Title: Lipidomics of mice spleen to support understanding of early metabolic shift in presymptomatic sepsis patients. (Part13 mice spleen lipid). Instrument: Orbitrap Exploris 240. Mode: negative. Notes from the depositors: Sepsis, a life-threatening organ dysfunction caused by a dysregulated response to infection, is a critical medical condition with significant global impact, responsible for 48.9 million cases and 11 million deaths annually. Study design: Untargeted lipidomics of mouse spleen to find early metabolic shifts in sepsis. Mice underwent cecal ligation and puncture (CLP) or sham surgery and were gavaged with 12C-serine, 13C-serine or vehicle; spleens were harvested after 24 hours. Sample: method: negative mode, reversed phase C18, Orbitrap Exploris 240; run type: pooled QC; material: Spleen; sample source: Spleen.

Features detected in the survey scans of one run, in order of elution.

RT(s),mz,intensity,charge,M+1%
495,982.089,3.2e5,1,91
495,1145.092,5.6e5,-,-
495,571.084,5.6e5,-,-
496,874.161,2.6e6,1,61
496,854.591,1.0e6,1,62
496,863.601,4.9e5,-,-
496,960.051,4.6e5,1,94
496,958.054,3.9e5,-,-
497,790.538,5.3e5,-,-
497,1057.041,5.2e5,1,66
497,1101.051,3.6e5,1,95
497,810.565,1.6e6,1,53
497,1055.041,5.0e5,-,-
497,1165.105,3.6e5,1,59
497,1163.106,3.3e5,1,95
498,1146.095,5.4e5,1,98
498,1131.132,5.4e5,-,-
498,896.561,2.7e5,1,43
498,895.085,4.2e5,-,-
498,782.494,3.0e5,-,-
499,1086.129,1.1e6,1,95
499,876.469,7.8e5,1,58
499,1090.113,3.6e5,-,-
500,595.099,1.1e6,1,59
500,1085.128,1.0e6,-,-
500,794.170,8.5e5,-,-
500,445.084,8.2e5,1,36
500,757.191,6.6e5,-,-
500,967.173,6.5e5,1,72
500,877.119,6.4e5,-,-
500,820.190,6.1e5,-,-
500,758.191,5.7e5,-,-
500,1132.134,5.3e5,1,111
500,879.122,5.0e5,1,53
500,759.189,4.7e5,1,48
500,882.486,4.1e5,1,49
500,1055.156,3.2e5,1,48
500,884.053,3.2e5,-,-
500,829.193,2.7e5,1,83
501,814.500,1.3e6,1,51
501,795.167,1.1e6,1,56
501,793.170,9.8e5,-,-
501,902.114,8.2e5,1,60
501,821.189,5.3e5,1,74
501,978.231,2.8e5,1,56
501,1091.110,2.6e5,1,103
502,892.085,9.7e5,1,69
502,1053.153,8.1e5,1,61
502,878.121,5.0e5,-,-
502,944.457,5.0e5,1,51
502,1046.114,2.9e5,-,-
502,882.057,2.8e5,1,70
502,896.079,2.6e5,1,54
502,1005.166,5.6e5,1,81
504,803.104,6.8e5,1,79
504,843.167,3.5e5,1,68
504,957.153,3.3e5,1,92
504,929.132,1.1e6,1,80
504,1007.149,1.1e6,1,83
505,956.152,3.4e5,-,-
506,933.128,7.5e5,1,57
506,992.072,6.5e5,1,93
506,963.121,6.3e5,1,80
506,728.108,5.3e5,-,-
507,817.157,1.4e6,1,77
507,982.042,5.0e5,1,90
508,729.107,4.2e5,1,48
508,727.108,7.9e5,-,-
510,803.196,5.4e5,1,70
510,855.132,2.8e5,1,55
510,776.522,2.5e5,1,56
511,790.537,5.6e5,1,55
511,840.575,4.6e5,1,47
512,740.523,2.3e6,1,46
512,812.544,1.3e6,1,52
512,953.122,1.9e6,1,89
512,1118.009,4.7e5,1,61
512,836.541,4.6e5,-,-
512,935.115,4.6e5,1,81
512,762.565,3.2e5,1,50
512,1052.042,2.9e5,1,74
512,1044.011,2.8e5,1,65
513,863.162,7.8e5,1,81
513,1107.980,6.3e5,1,79
513,1105.983,4.6e5,1,103
513,1116.012,3.8e5,1,86
514,1019.221,2.7e5,-,-
514,1097.086,8.4e5,1,95
514,1026.164,2.7e5,-,-
515,840.515,3.2e5,1,50
515,1027.162,3.2e5,1,78
515,866.161,3.0e5,-,-
515,853.134,2.9e5,-,-
521,1023.092,3.4e5,1,92
523,880.567,2.8e5,1,52
523,1026.072,6.0e5,-,-
523,950.176,5.9e5,-,-
523,567.088,5.8e5,1,52
523,242.943,3.6e5,-,-
523,968.085,3.4e5,1,81
523,938.182,3.3e5,1,82
523,1010.145,3.3e5,1,61
525,951.167,3.6e5,1,50
525,937.182,3.3e5,-,-
525,1146.136,2.8e5,1,68
525,743.139,2.5e6,-,-
525,745.138,1.4e6,1,48
525,947.181,1.3e6,-,-
525,949.180,9.9e5,-,-
525,748.528,8.6e5,1,53
525,1007.146,7.6e5,1,89
525,801.126,4.6e5,1,79
525,896.188,4.4e5,1,78
525,521.082,4.1e5,-,-
525,1018.037,3.8e5,1,73
525,843.167,3.7e5,1,71
527,1028.068,6.5e5,1,63
527,1027.072,5.4e5,-,-
527,970.082,3.7e5,1,56
527,1037.093,3.3e5,1,65
527,960.053,2.6e5,1,62
527,1016.037,2.5e5,-,-
527,833.189,8.8e5,1,75
528,869.165,8.6e5,1,76
528,879.194,5.2e5,1,77
528,898.185,3.1e5,1,53
529,815.178,2.5e5,1,81
530,892.175,3.2e5,-,-
531,891.176,3.2e5,-,-
531,778.560,4.0e5,1,50
533,816.576,3.1e5,1,52
533,341.049,2.7e5,-,-
533,839.600,2.2e6,-,-
533,764.523,5.4e5,1,48
534,913.581,4.3e5,1,59
534,906.584,4.1e5,1,56
535,766.537,2.8e5,-,-
535,840.603,6.6e5,1,18
535,205.840,3.1e5,-,-
536,219.845,5.8e5,-,-
536,1268.026,4.7e5,-,-
536,1257.997,4.5e5,1,68
536,221.842,3.9e5,-,-
536,1266.028,3.4e5,-,-
536,207.837,3.4e5,-,-
536,1255.998,2.9e5,1,96
537,774.544,4.0e5,1,57
537,1270.025,2.5e5,1,67
537,929.132,6.3e5,1,75
537,740.523,5.7e5,1,52
537,1247.103,5.5e5,1,102
537,1123.103,3.1e5,1,77
538,893.155,2.0e6,1,80
538,803.105,9.8e5,-,-
539,804.106,8.3e5,1,76
539,798.544,2.7e5,1,48
539,1150.123,3.9e5,1,64
539,1199.120,3.3e5,1,101
539,968.176,2.8e5,1,94
539,1121.105,2.6e5,1,103
540,1131.133,8.9e5,1,99
541,1013.088,1.3e6,1,98
541,996.084,1.0e6,1,94
541,995.077,9.9e5,-,-
541,725.522,6.4e5,1,13
541,920.457,5.9e5,1,54
541,1267.028,4.0e5,-,-
541,1269.026,3.4e5,-,-
541,1278.055,2.7e5,1,72
541,982.428,2.7e5,-,-
541,790.500,1.8e6,1,50
541,852.470,1.2e6,1,50
541,1148.124,3.9e5,1,103
541,780.471,3.6e5,1,49
541,1041.077,2.6e5,-,-
542,854.591,1.8e6,-,-
542,858.486,5.0e5,-,-
542,1446.033,3.5e5,1,98
542,820.479,3.1e5,1,54
542,988.444,2.9e5,1,53
544,855.594,1.1e6,1,25
544,788.581,1.1e6,1,51
544,863.162,8.2e5,-,-
544,967.180,3.6e5,-,-
544,657.067,2.8e5,-,-
544,843.584,2.5e5,-,-
545,775.596,2.4e6,1,44
545,1006.124,1.9e6,1,87
545,998.088,1.1e6,1,57
545,977.171,1.1e6,1,86
545,865.162,5.8e5,1,52
545,933.204,5.0e5,-,-
545,966.189,3.3e5,-,-
546,970.203,2.0e6,1,87
546,202.079,1.2e6,1,11
546,461.116,1.1e6,1,43
546,934.205,5.1e5,1,88
546,746.118,4.2e5,1,75
546,878.591,1.9e6,1,58
546,864.163,6.4e5,-,-
